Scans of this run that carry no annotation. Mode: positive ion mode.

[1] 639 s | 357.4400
[111.0102, 60]
[122.9919, 93]
[137.0412, 168]
[167.1504, 92]
[183.0649, 84]
[197.0853, 314]
[209.1546, 408]
[211.1463, 112]
[213.0505, 84]
[225.2018, 137]
[229.1832, 68]
[247.2911, 96]
[251.2543, 67]
[253.3119, 72]
[255.1868, 84]
[265.1662, 288]
[267.1301, 183]
[268.2195, 98]
[269.1396, 167]
[270.2332, 103]
[271.1960, 68]
[272.1114, 64]
[283.1702, 687]
[285.1439, 101]
[296.8765, 178]
[297.7121, 90]
[299.1356, 101]
[311.2878, 139]
[312.2633, 76]
[313.2425, 118]
[315.2524, 201]
[316.1610, 104]
[321.2409, 154]
[322.1083, 89]
[339.1606, 1000]
[340.2152, 224]

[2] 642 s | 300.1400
[82.9898, 42]
[99.1098, 89]
[110.0495, 57]
[114.0006, 33]
[134.0110, 27]
[136.0084, 24]
[137.0041, 115]
[148.9303, 56]
[167.9327, 168]
[168.9606, 94]
[180.9859, 172]
[197.1349, 80]
[206.1153, 42]
[212.0553, 24]
[213.2617, 21]
[223.0922, 59]
[224.1995, 28]
[225.0989, 82]
[226.2125, 55]
[238.2559, 70]
[240.2109, 129]
[241.1201, 115]
[242.1292, 21]
[254.1278, 60]
[256.1062, 32]
[265.2185, 29]
[282.1567, 701]
[283.2457, 1000]
[284.0892, 52]
[297.0345, 34]

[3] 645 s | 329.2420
[123.0142, 173]
[137.0701, 404]
[181.0960, 204]
[182.9166, 285]
[185.1606, 66]
[186.0955, 229]
[187.1106, 74]
[195.0331, 88]
[197.0698, 468]
[206.2184, 140]
[206.9935, 59]
[209.1057, 90]
[213.1411, 79]
[225.2731, 55]
[229.2165, 87]
[237.1830, 63]
[239.0946, 122]
[245.0974, 68]
[247.0915, 124]
[250.9949, 257]
[252.2402, 53]
[253.1218, 460]
[255.1152, 961]
[268.2309, 1000]
[269.2561, 216]
[270.1603, 55]
[283.3174, 323]
[284.1784, 133]
[285.1174, 70]
[287.1940, 106]
[293.1558, 75]
[301.0574, 93]
[306.7532, 90]
[311.2361, 921]
[312.2923, 219]
[321.0745, 61]

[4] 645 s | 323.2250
[109.0560, 57]
[123.0899, 42]
[125.1108, 66]
[137.1524, 31]
[151.0128, 97]
[153.0583, 40]
[175.1940, 51]
[179.1340, 85]
[183.1656, 59]
[185.0622, 37]
[189.1007, 62]
[191.1626, 67]
[193.0491, 109]
[195.1543, 29]
[205.1931, 38]
[207.0046, 34]
[209.1418, 239]
[217.2368, 35]
[223.2293, 121]
[225.1329, 45]
[234.9967, 148]
[237.1901, 35]
[238.9795, 56]
[249.2596, 84]
[262.1496, 83]
[263.1318, 319]
[265.2701, 143]
[266.2970, 33]
[277.2267, 170]
[279.2340, 54]
[281.2122, 56]
[287.1506, 139]
[291.1624, 71]
[292.9810, 51]
[305.1543, 1000]
[306.2403, 97]

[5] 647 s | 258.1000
[101.1189, 26]
[106.1425, 79]
[108.1207, 46]
[110.0345, 62]
[123.0428, 35]
[127.9828, 43]
[129.0289, 47]
[130.1503, 74]
[154.1523, 54]
[158.0783, 49]
[160.2058, 97]
[167.0964, 112]
[168.0047, 47]
[170.0695, 51]
[170.9359, 32]
[172.8728, 28]
[185.0052, 25]
[186.1784, 67]
[190.1803, 61]
[196.8152, 28]
[198.0062, 33]
[213.1534, 50]
[214.0827, 20]
[215.2559, 46]
[216.1940, 56]
[223.0535, 97]
[226.1539, 107]
[230.1758, 55]
[238.9970, 54]
[240.2530, 969]
[241.2269, 1000]

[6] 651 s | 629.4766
[98.0817, 9]
[123.0413, 15]
[162.9236, 8]
[181.0834, 13]
[194.7948, 10]
[199.1261, 10]
[201.0304, 47]
[217.8078, 9]
[237.1085, 10]
[322.8175, 12]
[328.8332, 19]
[337.2349, 27]
[342.1725, 12]
[343.1293, 13]
[349.2346, 12]
[351.2508, 26]
[461.8975, 8]
[526.7151, 12]
[582.3737, 18]
[610.4296, 14]
[611.4101, 16]
[629.4794, 1000]

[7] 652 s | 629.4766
[201.0613, 93]
[309.1495, 84]
[337.2571, 449]
[338.2290, 145]
[349.3344, 128]
[351.2023, 205]
[353.2446, 145]
[377.3235, 108]
[409.0143, 81]
[415.2782, 97]
[416.2812, 113]
[457.2024, 111]
[481.1745, 100]
[493.0762, 133]
[497.0131, 83]
[499.1663, 160]
[509.2708, 90]
[513.2869, 129]
[527.4017, 100]
[535.1732, 125]
[539.2156, 91]
[541.3992, 183]
[544.1215, 351]
[545.1239, 332]
[553.2554, 83]
[566.1148, 81]
[567.4626, 98]
[569.1672, 220]
[569.8202, 98]
[571.0757, 127]
[573.3600, 234]
[574.3306, 83]
[595.2056, 131]
[597.4029, 146]
[611.1688, 1000]
[612.3924, 596]

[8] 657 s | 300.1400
[81.0899, 47]
[97.0090, 69]
[99.0874, 23]
[106.0296, 43]
[116.0077, 76]
[136.1591, 21]
[140.0049, 68]
[151.9808, 62]
[164.8947, 114]
[170.8560, 29]
[193.2384, 93]
[195.1920, 81]
[200.1721, 33]
[212.2318, 73]
[226.1901, 39]
[236.9432, 135]
[240.0894, 317]
[240.8322, 22]
[242.8038, 123]
[244.1929, 43]
[245.0124, 214]
[254.1681, 167]
[255.2450, 32]
[258.1424, 223]
[264.1961, 158]
[265.2731, 46]
[282.1931, 555]
[283.1993, 1000]

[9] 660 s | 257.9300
[85.1055, 38]
[109.0012, 49]
[117.0631, 24]
[139.0614, 23]
[140.1677, 25]
[141.0128, 41]
[151.0225, 60]
[165.0509, 22]
[168.0861, 104]
[175.1561, 29]
[175.8567, 30]
[181.1045, 41]
[183.0577, 36]
[186.1991, 43]
[191.1527, 36]
[194.1635, 57]
[198.1317, 113]
[202.2127, 100]
[209.9856, 66]
[212.2381, 21]
[213.1169, 147]
[214.0999, 84]
[216.0403, 45]
[222.1401, 30]
[225.2764, 46]
[226.9407, 26]
[230.2652, 26]
[239.2527, 205]
[241.1265, 1000]
[243.0539, 51]

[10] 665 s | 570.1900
[371.1814, 88]
[372.0241, 71]
[373.0410, 292]
[504.9373, 31]
[519.2811, 39]
[520.4208, 113]
[521.0589, 1000]
[552.7029, 23]
[553.5828, 39]

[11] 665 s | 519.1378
[101.1171, 26]
[142.1078, 27]
[144.0815, 29]
[147.0656, 138]
[149.0448, 543]
[158.1505, 30]
[167.0545, 53]
[205.9864, 30]
[221.0842, 135]
[223.0635, 53]
[251.1738, 37]
[281.0509, 1000]
[299.0613, 549]
[326.9662, 188]
[341.0175, 165]
[344.9754, 220]
[359.0296, 62]
[415.0372, 263]
[445.2030, 31]
[501.4247, 44]

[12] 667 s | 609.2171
[235.1225, 54]
[279.3389, 48]
[309.3003, 85]
[321.2457, 50]
[325.2910, 73]
[353.2364, 47]
[365.3681, 64]
[373.7786, 42]
[379.3589, 88]
[389.2302, 54]
[411.2907, 42]
[421.2461, 109]
[423.2381, 46]
[435.3247, 49]
[449.4449, 102]
[461.1572, 48]
[463.3790, 50]
[469.4614, 75]
[473.1879, 71]
[478.9394, 126]
[505.5153, 66]
[524.1031, 239]
[525.2271, 87]
[527.2189, 43]
[528.2128, 63]
[535.2385, 137]
[549.1737, 183]
[551.3419, 173]
[553.4127, 85]
[565.2270, 51]
[573.7173, 152]
[577.2708, 47]
[590.3503, 126]
[591.4205, 1000]
[592.3224, 148]
[600.6604, 137]

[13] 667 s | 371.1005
[149.0446, 66]
[266.9989, 548]
[268.9789, 38]
[281.0514, 109]
[285.0097, 1000]
[299.0619, 60]
[339.0382, 32]
[355.0699, 861]

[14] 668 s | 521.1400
[280.9483, 193]
[281.9283, 106]
[282.9598, 279]
[298.9691, 47]
[299.9688, 35]
[300.9406, 70]
[416.9657, 33]
[461.3260, 21]
[502.4356, 36]
[503.5364, 110]
[504.9758, 1000]

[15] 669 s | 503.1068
[147.0656, 316]
[149.0448, 1000]
[167.0554, 118]
[221.0843, 270]
[239.0949, 71]
[281.0511, 979]
[299.0615, 613]
[326.9657, 317]
[341.0175, 242]
[344.9762, 357]
[359.0287, 158]
[399.0058, 21]
[415.0367, 564]

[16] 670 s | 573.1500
[572.3614, 398]
[573.1469, 1000]
[573.3615, 176]
[573.4751, 24]

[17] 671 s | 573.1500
[279.1947, 58]
[291.2010, 83]
[295.2226, 100]
[311.1571, 58]
[321.0902, 111]
[371.1138, 54]
[373.9910, 185]
[375.1411, 131]
[376.1049, 64]
[379.1310, 62]
[403.3101, 55]
[425.1623, 64]
[429.2613, 97]
[440.2806, 59]
[443.2654, 58]
[457.3274, 76]
[477.3513, 116]
[489.1294, 56]
[505.3708, 67]
[508.0602, 58]
[512.4537, 154]
[513.3027, 98]
[514.2866, 57]
[515.1822, 110]
[523.0880, 237]
[524.0233, 1000]
[527.2255, 57]
[529.2217, 76]
[530.2819, 58]
[537.1794, 140]
[541.3538, 249]
[554.4261, 239]
[555.4110, 815]
[556.3699, 108]
[563.9667, 378]
[564.9157, 181]

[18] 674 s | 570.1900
[371.1119, 147]
[372.1605, 106]
[373.1146, 318]
[477.3408, 65]
[510.1135, 23]
[519.0494, 26]
[520.4253, 141]
[521.0948, 1000]
[551.5490, 37]
[552.5129, 30]
[553.3593, 164]

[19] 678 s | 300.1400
[95.9082, 71]
[97.9476, 42]
[106.1137, 41]
[114.1114, 141]
[123.0348, 62]
[124.1560, 51]
[129.0174, 48]
[165.0591, 82]
[167.1147, 59]
[170.0659, 83]
[177.0987, 22]
[186.1801, 70]
[199.0854, 74]
[202.0578, 21]
[212.1724, 39]
[227.2504, 47]
[237.2839, 63]
[240.0093, 114]
[245.2251, 30]
[254.2802, 90]
[264.2342, 140]
[265.2481, 71]
[268.7960, 83]
[283.1126, 1000]

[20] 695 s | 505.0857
[95.0850, 33]
[102.0670, 34]
[113.8464, 23]
[121.1000, 39]
[123.0421, 39]
[123.1168, 47]
[133.0862, 57]
[142.9463, 35]
[147.0662, 49]
[149.0447, 249]
[164.9200, 41]
[167.0565, 33]
[168.1708, 26]
[192.1054, 31]
[197.0771, 33]
[229.1896, 30]
[237.8975, 24]
[269.1376, 27]
[283.1151, 44]
[299.0594, 32]
[318.7325, 30]
[326.9633, 47]
[343.1324, 74]
[344.9757, 45]
[371.1622, 70]
[385.1778, 224]
[400.9838, 1000]
[418.9952, 315]

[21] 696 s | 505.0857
[283.1180, 20]
[371.0524, 31]
[393.4386, 24]
[400.9753, 38]
[417.4428, 28]
[420.2056, 25]
[431.2291, 21]
[445.3936, 34]
[447.3493, 25]
[469.2911, 51]
[472.3948, 29]
[473.4734, 29]
[486.5693, 107]
[487.4045, 295]
[488.9948, 1000]
[496.7961, 349]

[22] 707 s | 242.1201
[81.0138, 42]
[82.0477, 69]
[114.1302, 189]
[122.0843, 74]
[128.0608, 36]
[129.0321, 34]
[134.8270, 70]
[140.0459, 39]
[141.0739, 31]
[142.1304, 149]
[154.1458, 109]
[164.2032, 86]
[168.0742, 151]
[169.1383, 294]
[169.9861, 100]
[172.1744, 167]
[180.1108, 59]
[182.2097, 1000]
[184.1099, 48]
[185.2083, 144]
[197.2146, 219]
[198.0833, 171]
[200.1453, 595]
[201.0093, 40]
[206.2491, 341]
[214.1223, 209]
[224.1217, 958]
[225.1358, 565]

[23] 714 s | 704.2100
[184.0702, 97]
[222.9546, 140]
[224.9896, 70]
[297.0885, 70]
[298.1133, 89]
[314.8564, 108]
[343.0305, 90]
[354.9813, 150]
[355.9842, 84]
[356.9742, 298]
[371.0912, 267]
[372.0456, 186]
[373.0777, 356]
[385.3053, 86]
[429.0592, 188]
[430.2023, 170]
[431.0064, 650]
[444.3137, 85]
[445.0295, 388]
[446.0437, 222]
[447.0818, 1000]
[465.4350, 104]
[504.2160, 79]
[521.0164, 103]
[528.5342, 101]
[584.8373, 71]
[618.7986, 85]
[619.4337, 647]
[645.3544, 107]
[651.2668, 133]
[653.0914, 81]
[667.5427, 109]
[669.0022, 907]
[685.4442, 229]
[686.5159, 372]
[687.3513, 166]

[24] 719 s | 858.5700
[184.0298, 83]
[330.0207, 69]
[339.2333, 142]
[499.5515, 82]
[569.8654, 103]
[579.3189, 81]
[608.6736, 81]
[619.6088, 79]
[627.6337, 82]
[680.2408, 98]
[687.8615, 101]
[700.8412, 99]
[721.9368, 104]
[722.5631, 105]
[732.4586, 83]
[737.0406, 163]
[743.2137, 68]
[760.3328, 94]
[761.3003, 228]
[767.2740, 70]
[771.1620, 214]
[773.3181, 1000]
[774.1732, 339]
[783.4224, 107]
[789.4431, 108]
[795.2358, 334]
[798.4120, 128]
[799.7515, 219]
[800.5954, 157]
[802.6895, 176]
[822.4493, 146]
[839.3373, 83]
[840.5801, 865]
[841.3744, 452]
[848.6714, 99]
[850.2811, 141]

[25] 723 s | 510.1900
[237.0794, 1000]
[238.0799, 346]
[239.0758, 771]
[313.0954, 30]

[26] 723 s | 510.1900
[237.0643, 165]
[238.1073, 74]
[239.0519, 156]
[460.3158, 78]
[461.1256, 1000]

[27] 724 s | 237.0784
[73.0911, 97]
[104.0383, 600]
[105.0423, 43]
[109.0090, 78]
[113.0548, 95]
[117.1278, 108]
[122.9498, 34]
[131.9735, 22]
[135.0381, 32]
[153.1655, 41]
[161.0695, 82]
[161.8832, 41]
[162.8716, 37]
[167.2016, 131]
[172.9280, 32]
[175.1987, 92]
[176.9371, 28]
[179.0345, 177]
[205.0779, 56]
[209.1064, 121]
[217.2690, 71]
[219.0143, 1000]

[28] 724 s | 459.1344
[149.0448, 44]
[163.0605, 193]
[181.0711, 34]
[221.0844, 117]
[237.0793, 1000]
[239.0949, 32]
[281.0511, 57]
[285.0098, 40]
[299.0618, 35]
[355.0700, 113]

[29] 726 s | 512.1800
[237.0795, 453]
[238.0799, 290]
[239.0760, 1000]
[240.0770, 256]
[241.0722, 230]
[313.0948, 30]

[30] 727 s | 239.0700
[89.1207, 136]
[97.0954, 25]
[109.0985, 91]
[112.9486, 27]
[123.0312, 51]
[124.9701, 92]
[127.0661, 77]
[132.9924, 536]
[149.0466, 44]
[155.0521, 91]
[161.0703, 113]
[163.0554, 145]
[169.0321, 35]
[179.1984, 255]
[181.0839, 615]
[193.2492, 322]
[203.0748, 687]
[208.1591, 165]
[209.2036, 87]
[211.1573, 265]
[220.1496, 29]
[221.2074, 1000]

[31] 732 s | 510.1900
[237.0793, 1000]
[238.0800, 348]
[239.0759, 750]
[311.0987, 22]
[313.0953, 35]

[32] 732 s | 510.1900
[237.0412, 134]
[238.0654, 62]
[239.0690, 143]
[313.1219, 24]
[461.0372, 1000]

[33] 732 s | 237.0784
[104.0585, 345]
[113.1227, 39]
[179.0850, 168]
[181.1333, 177]
[194.9743, 73]
[201.0681, 82]
[205.2453, 298]
[209.0296, 23]
[218.2148, 35]
[219.1451, 1000]

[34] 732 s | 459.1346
[149.0448, 47]
[163.0604, 186]
[181.0709, 34]
[221.0843, 116]
[237.0792, 1000]
[239.0949, 31]
[266.9988, 23]
[281.0511, 53]
[285.0095, 38]
[299.0617, 36]
[355.0695, 109]

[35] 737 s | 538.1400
[104.1067, 1000]
[124.9994, 25]
[184.0730, 126]

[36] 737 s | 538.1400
[182.2300, 34]
[184.0685, 29]
[211.1306, 31]
[265.8940, 58]
[281.2608, 66]
[282.7850, 155]
[299.1077, 47]
[355.6579, 39]
[364.2464, 63]
[377.4172, 29]
[399.3311, 44]
[402.0188, 37]
[423.3366, 30]
[425.3932, 31]
[447.9459, 28]
[453.1695, 198]
[475.3177, 52]
[477.4520, 110]
[478.3864, 135]
[479.3039, 188]
[480.2878, 127]
[484.9349, 94]
[491.5663, 31]
[492.3577, 39]
[493.4334, 45]
[501.4921, 41]
[502.3643, 35]
[504.5589, 97]
[505.2318, 197]
[517.4717, 68]
[519.6721, 346]
[520.4483, 634]
[521.2141, 1000]
[523.1547, 39]
[526.2403, 79]
[529.1552, 75]

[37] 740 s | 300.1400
[115.0271, 41]
[121.1058, 51]
[126.0566, 138]
[136.9406, 155]
[171.0185, 78]
[175.1239, 39]
[181.1571, 75]
[204.1024, 83]
[210.9667, 60]
[212.1913, 108]
[214.9709, 104]
[218.1694, 276]
[227.2081, 31]
[228.2518, 30]
[234.2820, 76]
[237.1711, 69]
[240.2741, 157]
[241.1970, 117]
[244.2820, 284]
[253.0842, 66]
[254.2307, 125]
[255.3037, 113]
[256.0610, 30]
[257.0609, 39]
[258.2021, 51]
[265.1220, 71]
[270.0894, 36]
[272.2843, 27]
[282.1682, 771]
[283.2163, 1000]

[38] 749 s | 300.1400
[81.0791, 29]
[95.0594, 43]
[113.9313, 47]
[123.0221, 49]
[136.0881, 24]
[137.0163, 38]
[154.1752, 46]
[160.9943, 38]
[168.0435, 274]
[169.0188, 88]
[181.0923, 54]
[197.8491, 71]
[200.1404, 47]
[201.0568, 93]
[206.9635, 56]
[212.2097, 74]
[216.1665, 74]
[217.0194, 48]
[223.1043, 41]
[229.0571, 33]
[232.1130, 32]
[236.0969, 29]
[238.2693, 55]
[240.0387, 134]
[241.1930, 108]
[242.1132, 62]
[243.0607, 106]
[244.9263, 78]
[254.1967, 133]
[255.2890, 28]
[258.1015, 60]
[258.9313, 76]
[263.9989, 124]
[267.9966, 113]
[282.1845, 660]
[283.1234, 1000]

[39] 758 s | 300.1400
[125.0427, 38]
[137.1076, 45]
[148.1397, 44]
[158.1935, 53]
[160.0368, 63]
[165.1918, 36]
[179.1693, 42]
[181.0217, 42]
[184.2036, 79]
[195.1668, 64]
[200.1291, 32]
[210.1624, 38]
[214.8086, 103]
[225.1934, 57]
[226.1161, 37]
[235.9098, 60]
[240.2691, 189]
[241.1820, 78]
[242.1505, 41]
[245.1667, 23]
[254.2713, 25]
[258.1079, 48]
[268.0830, 89]
[272.1807, 73]
[281.2165, 30]
[282.2902, 1000]
[283.2906, 740]
[284.3409, 104]

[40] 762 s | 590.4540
[124.9777, 24]
[184.0268, 116]
[198.0769, 22]
[279.1725, 37]
[371.3344, 34]
[379.2180, 21]
[382.1903, 25]
[387.2829, 29]
[389.3185, 31]
[404.4108, 24]
[453.7336, 36]
[456.8190, 25]
[458.2932, 34]
[485.3905, 23]
[495.4454, 22]
[496.5837, 57]
[502.4166, 32]
[505.2068, 123]
[506.1728, 22]
[510.4984, 32]
[513.2402, 73]
[519.9553, 25]
[522.1243, 32]
[527.0824, 30]
[530.3618, 39]
[531.3433, 32]
[532.4659, 77]
[537.4003, 40]
[540.5984, 22]
[546.2815, 36]
[554.5020, 63]
[555.3295, 56]
[558.4711, 42]
[571.5180, 83]
[572.4834, 772]
[573.3799, 1000]

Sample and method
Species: Homo sapiens
Acquired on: LTQ Velos ETD
Material: blood plasma
Method: LC-MS/MS lipidomics, positive mode
Clinical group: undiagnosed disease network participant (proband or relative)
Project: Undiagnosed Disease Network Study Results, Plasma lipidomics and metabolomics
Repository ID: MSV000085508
